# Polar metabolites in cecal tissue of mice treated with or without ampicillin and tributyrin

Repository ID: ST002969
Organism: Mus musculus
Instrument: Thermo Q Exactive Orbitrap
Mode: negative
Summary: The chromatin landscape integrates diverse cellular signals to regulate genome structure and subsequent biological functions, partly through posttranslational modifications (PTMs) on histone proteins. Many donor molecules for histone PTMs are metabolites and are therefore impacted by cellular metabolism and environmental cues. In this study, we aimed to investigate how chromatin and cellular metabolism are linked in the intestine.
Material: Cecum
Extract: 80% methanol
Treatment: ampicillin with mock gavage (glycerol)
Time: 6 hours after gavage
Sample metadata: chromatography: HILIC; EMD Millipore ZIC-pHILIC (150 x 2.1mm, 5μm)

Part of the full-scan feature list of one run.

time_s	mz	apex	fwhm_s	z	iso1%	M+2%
378	194.013	2.7e5	34	-	-	-
378	85.066	8.7e4	23	-	-	-
378	253.051	7.3e4	15	-	-	-
378	151.040	7.2e4	30	-	-	-
378	131.037	6.7e4	8	-	-	-
380	61.008	1.4e5	9	-	-	-
380	143.108	5.5e4	70	-	-	-
380	461.110	8.8e4	17	1	24	-
380	611.381	4.7e4	26	1	38	-
381	348.102	2.4e5	23	1	22	-
381	129.056	1.5e5	64	-	-	-
381	119.976	5.0e4	21	-	-	-
381	316.633	4.5e4	11	-	-	-
382	554.328	2.7e5	28	1	32	-
382	572.339	1.9e5	30	-	-	-
382	567.319	6.0e4	21	1	23	-
383	287.612	3.9e5	17	2	27	-
383	241.119	2.7e5	17	1	11	-
383	188.093	2.6e5	21	1	12	-
383	367.103	7.2e4	53	-	-	-
383	60.931	4.9e4	17	-	-	-
384	621.269	1.2e5	19	1	37	6
384	481.318	5.8e4	32	1	26	-
384	441.196	5.7e4	15	1	25	-
385	72.996	1.5e5	11	-	-	-
386	570.323	2.1e5	36	1	30	-
386	573.342	6.3e4	30	-	-	-
387	213.041	5.1e4	17	-	-	-
387	552.312	3.0e5	28	-	-	-
389	131.036	8.9e4	8	-	-	-
389	93.009	6.8e4	9	-	-	-
389	104.026	5.3e4	27	-	-	-
389	119.025	4.5e4	9	-	-	-
389	511.328	1.1e5	25	1	36	6
389	578.247	1.0e5	21	1	30	-
389	657.391	8.4e4	19	1	34	8
391	269.046	2.6e5	19	1	15	-
391	550.296	5.5e4	30	-	-	-
393	131.036	1.1e5	6	-	-	-
393	241.996	6.7e4	13	-	-	-
393	546.287	6.6e4	17	1	28	10
393	513.198	5.3e4	19	1	26	-
393	568.306	4.8e4	47	-	-	-
395	111.009	3.4e5	6	-	-	-
397	102.056	3.1e5	222	-	-	-
397	72.996	1.5e5	11	-	-	-
397	233.013	5.7e4	17	-	-	-
397	257.078	5.7e4	17	-	-	-
397	197.013	5.6e4	17	-	-	-
397	591.173	5.3e4	15	1	34	-
397	547.147	4.6e4	15	1	29	-
399	131.036	6.1e4	10	-	-	-
399	544.308	3.2e5	32	1	30	4
400	111.009	3.6e5	11	1	7	-
402	61.008	1.3e5	6	-	-	-
402	295.609	8.7e4	17	2	35	-
402	227.140	5.0e4	34	-	-	-
403	592.226	6.1e4	15	1	28	8
404	156.067	6.5e4	63	-	-	-
405	533.167	7.4e4	17	1	26	-
406	128.010	2.8e5	85	-	-	-
406	121.052	2.3e5	40	-	-	-
406	148.052	1.7e5	29	-	-	-
406	149.047	1.6e5	19	-	-	-
406	60.977	1.4e5	8	-	-	-
406	150.067	1.4e5	125	-	-	-
406	108.020	1.2e5	15	-	-	-
406	93.009	6.8e4	6	-	-	-
406	97.041	6.0e4	42	-	-	-
406	108.040	5.7e4	19	-	-	-
406	107.038	5.3e4	29	-	-	-
407	467.242	4.8e4	23	1	23	-
408	91.030	3.2e5	55	-	-	-
408	131.036	1.5e5	8	-	-	-
408	157.052	1.5e5	36	-	-	-
408	172.063	7.5e4	21	-	-	-
408	162.067	7.0e4	13	-	-	-
408	94.030	4.6e4	122	-	-	-
408	759.289	3.3e5	23	1	43	12
410	253.051	1.3e5	15	-	-	-
410	554.284	2.4e5	62	1	31	-
412	60.978	1.3e5	6	-	-	-
412	135.988	7.2e4	21	-	-	-
412	549.271	5.0e4	27	1	34	-
414	80.965	1.6e5	27	-	-	-
414	114.936	1.2e5	10	-	-	-
414	279.127	8.6e4	13	-	-	-
414	233.067	4.8e4	17	-	-	-
414	702.281	5.0e4	23	1	41	-
416	186.114	2.3e5	27	-	-	-
416	131.037	8.6e4	10	-	-	-
416	173.046	7.3e4	36	-	-	-
416	203.997	5.8e4	23	-	-	-
418	111.009	3.7e5	8	-	-	-
419	243.033	6.5e4	23	-	-	-
419	127.040	5.9e4	46	-	-	-
419	146.028	5.6e4	13	-	-	-
419	134.995	4.6e4	23	-	-	-
420	660.343	1.2e5	25	1	35	8
421	310.116	8.2e4	13	-	-	-
423	60.977	1.5e5	17	-	-	-
423	61.009	1.5e5	17	-	-	-
423	177.023	9.5e4	19	-	-	-
423	151.007	8.7e4	21	-	-	-
425	166.054	3.6e5	89	-	-	-
427	213.976	1.8e5	23	-	-	-
427	93.010	8.9e4	11	-	-	-
427	146.046	8.6e4	19	-	-	-
427	146.028	6.6e4	19	-	-	-
427	524.244	6.7e4	19	1	23	-
429	176.039	2.7e5	24	-	-	-
429	66.010	1.9e5	17	-	-	-
429	769.200	1.4e5	23	1	40	13
429	475.125	5.0e4	17	1	28	-
431	673.221	1.1e5	38	1	29	9
431	615.355	4.5e4	34	1	36	-
433	136.991	2.4e5	23	-	-	-
433	57.034	1.8e5	77	-	-	-
433	257.078	5.8e4	19	-	-	-
433	529.285	1.2e5	24	-	-	-
435	180.034	2.3e5	19	1	8	-
435	72.997	2.0e5	36	-	-	-
435	309.102	8.4e4	13	-	-	-
435	230.997	4.5e4	47	-	-	-
435	540.176	2.3e5	15	-	-	-
435	528.264	1.4e5	19	1	25	-
436	349.002	4.8e5	21	1	18	-
436	111.009	3.3e5	11	-	-	-
436	135.044	2.3e5	19	-	-	-
436	259.076	1.7e5	19	1	14	-
436	192.034	1.5e5	21	-	-	-
436	302.066	9.8e4	19	-	-	-
436	128.942	8.9e4	21	-	-	-
437	466.103	4.8e5	22	1	18	-
437	465.106	1.2e5	22	-	-	-
437	690.330	1.1e5	34	1	35	-
437	477.178	6.9e4	19	1	19	-
437	677.177	6.3e4	17	1	33	-
437	504.222	5.2e4	22	1	29	-
438	170.997	8.1e4	32	-	-	-
440	60.978	1.1e5	13	-	-	-
440	312.132	8.9e4	13	-	-	-
441	487.199	2.1e5	17	1	21	5
441	625.273	1.0e5	17	1	30	-
441	615.200	6.3e4	13	1	32	-
442	132.057	4.5e5	7	-	-	-
442	82.041	4.5e5	26	-	-	-
442	145.052	4.4e5	15	-	-	-
442	134.036	1.9e5	26	-	-	-
442	131.037	1.7e5	26	-	-	-
442	348.102	1.6e5	19	-	-	-
442	61.009	1.4e5	9	-	-	-
442	122.036	1.3e5	9	-	-	-
442	93.046	1.0e5	24	-	-	-
442	146.072	8.4e4	13	-	-	-
442	177.078	8.1e4	7	-	-	-
442	146.036	5.5e4	15	-	-	-
442	184.062	4.4e4	30	-	-	-
442	458.263	2.6e5	21	1	21	4
442	636.289	8.1e4	22	1	35	-
442	467.168	7.9e4	19	1	23	9
444	295.609	1.2e5	15	2	31	-
444	202.051	8.8e4	21	-	-	-
444	202.072	7.5e4	24	-	-	-
444	532.276	4.7e4	26	-	-	-
446	111.009	3.4e5	8	-	-	-
446	121.030	1.7e5	28	-	-	-
446	194.049	6.8e4	17	-	-	-
446	245.093	5.4e4	17	-	-	-
446	231.135	4.9e4	17	-	-	-
446	592.226	7.0e4	17	1	33	10
448	227.104	2.2e5	21	1	15	-
448	114.936	1.2e5	38	-	-	-
448	253.051	1.2e5	19	-	-	-
448	133.014	4.5e4	93	-	-	-
448	697.213	1.1e5	19	1	42	-
450	72.998	1.7e5	6	-	-	-
451	59.014	2.2e5	43	-	-	-
452	505.099	3.4e5	19	1	25	5
452	525.271	6.2e4	19	1	29	-
453	288.620	2.3e5	17	2	41	-
453	91.040	2.2e5	19	-	-	-
453	134.072	7.6e4	9	-	-	-
454	578.247	2.8e5	17	1	30	6
455	111.009	3.7e5	11	-	-	-
455	66.010	2.4e5	7	-	-	-
455	131.036	1.7e5	11	-	-	-
455	72.997	1.5e5	9	-	-	-
455	159.068	1.4e5	11	-	-	-
455	147.068	1.3e5	13	-	-	-
455	90.010	1.1e5	9	-	-	-
455	93.010	8.3e4	9	-	-	-
455	144.057	7.9e4	13	-	-	-
455	172.063	6.0e4	11	-	-	-
455	94.005	6.0e4	9	-	-	-
455	162.067	5.8e4	7	-	-	-
455	107.038	5.8e4	17	-	-	-
455	117.997	5.3e4	24	-	-	-
455	84.021	5.3e4	7	-	-	-
455	104.026	4.8e4	7	-	-	-
455	255.099	4.8e4	17	-	-	-
455	161.083	4.6e4	9	-	-	-
457	110.976	4.0e5	9	-	-	-
457	115.004	1.4e5	9	-	-	-
457	238.076	1.0e5	32	-	-	-
457	148.062	5.6e4	22	-	-	-
457	581.272	6.1e4	30	2	70	-
457	563.162	4.8e4	20	1	28	-
457	634.273	4.7e4	17	1	38	-
459	144.067	6.7e4	50	-	-	-
459	468.105	1.6e5	60	-	-	-
459	473.109	7.0e4	17	1	26	-
459	698.309	6.5e4	37	2	73	-
459	482.757	6.0e4	38	-	-	-
459	519.115	5.9e4	19	1	25	-
459	675.306	4.5e4	32	-	-	-
461	60.978	1.5e5	22	-	-	-
461	131.036	1.0e5	9	-	-	-
461	114.020	8.3e4	110	-	-	-
461	738.209	3.9e5	15	1	37	12
461	468.239	4.6e4	34	2	49	-
462	79.957	2.4e5	17	-	-	-
462	69.009	6.8e4	9	-	-	-
463	463.193	1.3e5	19	1	20	9
463	482.255	1.0e5	40	-	-	-
463	479.166	5.3e4	19	1	26	20
463	652.229	5.1e4	15	1	34	-
464	72.998	1.8e5	23	-	-	-
464	121.030	1.3e5	7	-	-	-
464	431.119	6.7e4	19	-	-	-
464	187.109	4.8e4	21	-	-	-
466	294.993	1.2e5	26	-	-	-
466	60.931	4.8e4	24	-	-	-
468	111.009	3.8e5	8	-	-	-
468	102.056	2.9e5	38	-	-	-
468	181.072	7.9e4	23	-	-	-
468	135.066	5.8e4	13	-	-	-
470	283.061	1.7e5	17	1	25	-
470	61.008	1.4e5	8	-	-	-
470	164.058	8.6e4	17	-	-	-
472	299.047	4.8e4	25	-	-	-
472	759.290	6.1e4	26	1	43	14
474	305.125	4.6e4	25	-	-	-
474	464.171	3.1e5	13	1	20	3
474	596.277	1.9e5	32	2	66	-
474	573.274	1.3e5	32	2	64	-
474	605.246	5.3e4	19	1	29	-
474	561.256	5.2e4	23	1	28	-
476	115.040	3.1e5	30	-	-	-
476	91.030	1.5e5	8	-	-	-
476	309.101	5.3e4	15	-	-	-
478	128.010	2.7e5	67	-	-	-
478	60.977	1.5e5	23	-	-	-
478	355.045	7.7e4	13	-	-	-
478	159.030	5.3e4	34	-	-	-
478	215.050	4.8e4	25	-	-	-
479	192.034	6.0e4	21	-	-	-
480	451.091	4.8e4	87	1	19	-
481	110.025	1.4e5	21	-	-	-
481	121.030	1.2e5	17	-	-	-
481	329.021	1.1e5	15	-	-	-
481	93.009	7.0e4	6	-	-	-
481	112.017	6.5e4	12	-	-	-
481	69.009	5.8e4	15	-	-	-
481	435.089	5.2e4	21	-	-	-
482	449.187	4.6e4	53	-	-	-
483	84.951	4.7e5	23	-	-	-
483	121.052	2.1e5	8	-	-	-
483	72.998	1.8e5	17	-	-	-
483	306.058	1.6e5	23	1	12	-
483	131.037	1.5e5	8	-	-	-
483	296.617	1.4e5	23	2	26	-
483	159.068	1.2e5	10	-	-	-
483	90.010	1.1e5	13	-	-	-
483	108.020	1.1e5	10	-	-	-
483	163.063	1.1e5	8	-	-	-
483	105.046	9.7e4	15	-	-	-
483	122.036	8.3e4	23	-	-	-
483	173.083	7.7e4	13	-	-	-
483	134.072	7.4e4	8	-	-	-
483	59.025	7.3e4	19	-	-	-
483	162.067	5.6e4	8	-	-	-
483	100.041	5.5e4	40	-	-	-
483	146.072	5.0e4	13	-	-	-
483	189.078	5.0e4	12	-	-	-
483	94.005	4.7e4	10	-	-	-
483	177.078	4.7e4	12	-	-	-
483	97.041	4.5e4	15	-	-	-
484	494.122	2.3e5	13	-	-	-
484	567.278	2.0e5	17	1	27	-
484	442.079	1.9e5	25	-	-	-
484	481.195	1.2e5	21	1	26	-
484	535.183	8.8e4	13	1	30	6
484	509.114	7.1e4	13	1	21	-
484	525.088	5.5e4	13	1	22	-
485	251.079	3.7e5	15	1	12	-
485	327.024	2.9e5	19	1	9	-
485	279.039	2.5e5	17	1	10	36
485	200.056	1.4e5	17	-	-	-
485	103.015	5.3e4	15	-	-	-
485	244.059	5.2e4	17	-	-	-
486	454.151	1.3e5	17	1	20	13
486	495.149	7.3e4	13	1	23	-
486	594.242	6.9e4	17	1	28	8
487	75.009	2.2e5	27	-	-	-
487	60.977	1.7e5	10	-	-	-
487	220.029	1.4e5	19	-	-	-
487	311.050	7.1e4	17	-	-	-
487	61.007	6.8e4	8	-	-	-
487	193.024	6.1e4	50	-	-	-
487	88.988	5.9e4	44	-	-	-
487	200.002	4.8e4	19	-	-	-
487	130.051	4.7e4	40	-	-	-
489	61.009	1.7e5	8	-	-	-
489	60.979	7.9e4	8	-	-	-
489	172.098	6.4e4	36	-	-	-
489	60.931	4.6e4	13	-	-	-
489	443.156	1.3e5	17	1	21	5
493	166.054	4.0e5	44	-	-	-
493	91.030	1.4e5	12	-	-	-
493	166.030	1.4e5	21	-	-	-
493	245.078	7.9e4	17	-	-	-
493	84.046	7.1e4	23	-	-	-
493	475.089	8.0e4	21	-	-	-
495	121.030	1.1e5	13	-	-	-
495	214.974	4.8e4	17	-	-	-
497	213.976	4.1e5	23	2	19	-
497	163.018	3.4e5	29	-	-	-
497	111.009	3.2e5	27	-	-	-
497	66.010	1.2e5	10	-	-	-
497	136.007	9.5e4	23	-	-	-
497	131.036	7.5e4	10	-	-	-
499	91.030	1.6e5	13	-	-	-
499	93.010	5.8e4	8	-	-	-
501	61.008	1.5e5	11	-	-	-
501	204.067	6.7e4	17	-	-	-
501	185.012	5.1e4	21	-	-	-
501	778.375	1.4e5	21	1	36	10
503	72.998	1.7e5	15	-	-	-
503	294.993	1.7e5	29	-	-	-
503	136.028	1.3e5	15	-	-	-
503	217.119	1.2e5	34	-	-	-
503	293.052	8.8e4	13	-	-	-
503	203.019	5.8e4	19	-	-	-
503	447.094	2.9e5	17	1	23	5
504	60.978	1.3e5	13	-	-	-
504	96.009	6.9e4	85	-	-	-
505	614.208	4.7e4	13	1	28	-
506	157.013	6.1e4	21	-	-	-
506	60.931	4.7e4	13	-	-	-
507	592.226	4.7e5	15	1	29	7
508	193.072	3.3e5	17	-	-	-
508	295.609	2.9e5	15	2	35	-
508	393.085	1.0e5	17	-	-	-
508	371.098	8.4e4	15	-	-	-
509	637.142	2.6e5	25	1	31	9
510	111.009	3.4e5	6	-	-	-
510	60.978	1.4e5	8	-	-	-
510	296.100	8.6e4	15	-	-	-
511	483.237	7.8e4	27	1	24	5
512	201.088	1.1e5	21	-	-	-
512	646.304	8.7e4	40	2	69	-
514	208.062	4.6e4	15	-	-	-
514	669.307	1.6e5	44	2	70	-
516	132.057	4.3e5	31	-	-	-
516	145.052	3.1e5	31	-	-	-
516	91.030	2.2e5	15	-	-	-
516	121.052	2.2e5	31	-	-	-
516	120.057	1.5e5	33	-	-	-
516	130.041	1.4e5	31	-	-	-
516	159.068	1.3e5	31	-	-	-
516	122.036	1.3e5	8	-	-	-
516	131.036	1.2e5	6	-	-	-
516	186.078	1.1e5	31	-	-	-
516	81.046	8.1e4	31	-	-	-
516	108.057	7.3e4	29	-	-	-
516	121.041	7.1e4	10	-	-	-
516	173.083	6.7e4	31	-	-	-
516	175.062	6.3e4	29	-	-	-
516	177.078	5.2e4	15	-	-	-
516	198.079	5.2e4	13	-	-	-
516	172.063	4.9e4	15	-	-	-
516	202.073	4.6e4	25	-	-	-
516	651.158	1.3e5	19	1	33	-
518	107.025	1.2e5	31	-	-	-
518	126.031	1.1e5	182	-	-	-
518	72.999	9.6e4	6	-	-	-
518	114.936	9.0e4	27	-	-	-
518	190.051	8.8e4	21	-	-	-
518	60.979	8.0e4	6	-	-	-
518	497.240	5.4e4	17	1	30	-
520	166.054	4.6e5	125	-	-	-
520	61.008	1.4e5	8	-	-	-
522	101.025	2.6e5	233	-	-	-
522	179.035	1.6e5	19	-	-	-
522	60.977	1.5e5	15	-	-	-
524	214.984	4.6e4	19	-	-	-
525	220.018	7.9e4	247	-	-	-
525	56.996	6.3e4	53	-	-	-
525	135.971	6.1e4	50	-	-	-
